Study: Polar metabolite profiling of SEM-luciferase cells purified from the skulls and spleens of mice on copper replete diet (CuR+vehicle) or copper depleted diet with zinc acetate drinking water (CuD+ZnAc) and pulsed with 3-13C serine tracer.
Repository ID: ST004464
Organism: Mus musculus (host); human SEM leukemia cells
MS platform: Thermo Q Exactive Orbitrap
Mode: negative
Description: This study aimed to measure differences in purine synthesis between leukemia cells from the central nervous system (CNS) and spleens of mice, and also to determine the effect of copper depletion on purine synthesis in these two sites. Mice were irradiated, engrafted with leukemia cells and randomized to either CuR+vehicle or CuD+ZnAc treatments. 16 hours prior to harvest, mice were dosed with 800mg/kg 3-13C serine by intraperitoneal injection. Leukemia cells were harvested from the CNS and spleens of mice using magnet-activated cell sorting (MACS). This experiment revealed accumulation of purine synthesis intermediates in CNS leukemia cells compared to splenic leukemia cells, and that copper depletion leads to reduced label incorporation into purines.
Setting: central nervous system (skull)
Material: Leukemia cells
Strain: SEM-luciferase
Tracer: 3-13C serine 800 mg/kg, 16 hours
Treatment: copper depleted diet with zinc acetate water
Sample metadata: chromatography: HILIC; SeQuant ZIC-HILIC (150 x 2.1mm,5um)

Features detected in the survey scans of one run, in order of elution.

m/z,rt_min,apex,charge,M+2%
299.063,6.92,5.5e5,-,-
293.069,6.92,5.0e5,-,-
449.075,6.92,4.2e5,-,-
130.999,6.92,3.5e5,-,-
96.009,6.92,3.5e5,-,-
248.046,6.92,3.3e5,-,-
361.059,6.92,2.9e5,-,-
327.191,6.92,2.4e5,-,-
125.900,6.92,2.4e5,-,-
254.016,6.92,2.3e5,-,-
791.945,6.92,2.1e5,-,-
362.042,6.94,2.7e6,-,-
157.012,6.94,1.7e6,-,-
380.065,6.94,1.6e6,-,-
291.053,6.94,1.2e6,-,-
106.041,6.94,1.2e6,-,-
171.067,6.94,1.1e6,-,-
109.041,6.94,1.0e6,-,-
341.019,6.94,9.5e5,-,-
249.043,6.94,9.0e5,-,-
409.044,6.94,8.9e5,-,-
390.050,6.94,7.3e5,-,-
380.053,6.94,7.0e5,-,-
145.052,6.94,6.8e5,-,-
291.084,6.94,6.2e5,-,-
379.070,6.94,5.9e5,-,-
364.057,6.94,5.1e5,-,-
226.182,6.94,5.1e5,-,-
185.007,6.94,4.8e5,-,-
184.961,6.94,4.8e5,-,-
200.018,6.94,4.6e5,-,-
138.968,6.94,3.9e5,-,-
341.197,6.94,3.6e5,-,-
123.015,6.94,3.2e5,-,-
366.058,6.94,3.1e5,-,-
239.004,6.94,2.9e5,-,-
375.058,6.94,2.8e5,-,-
353.054,6.96,2.2e6,1,-
189.022,6.96,1.9e6,-,-
133.015,6.96,1.0e6,-,-
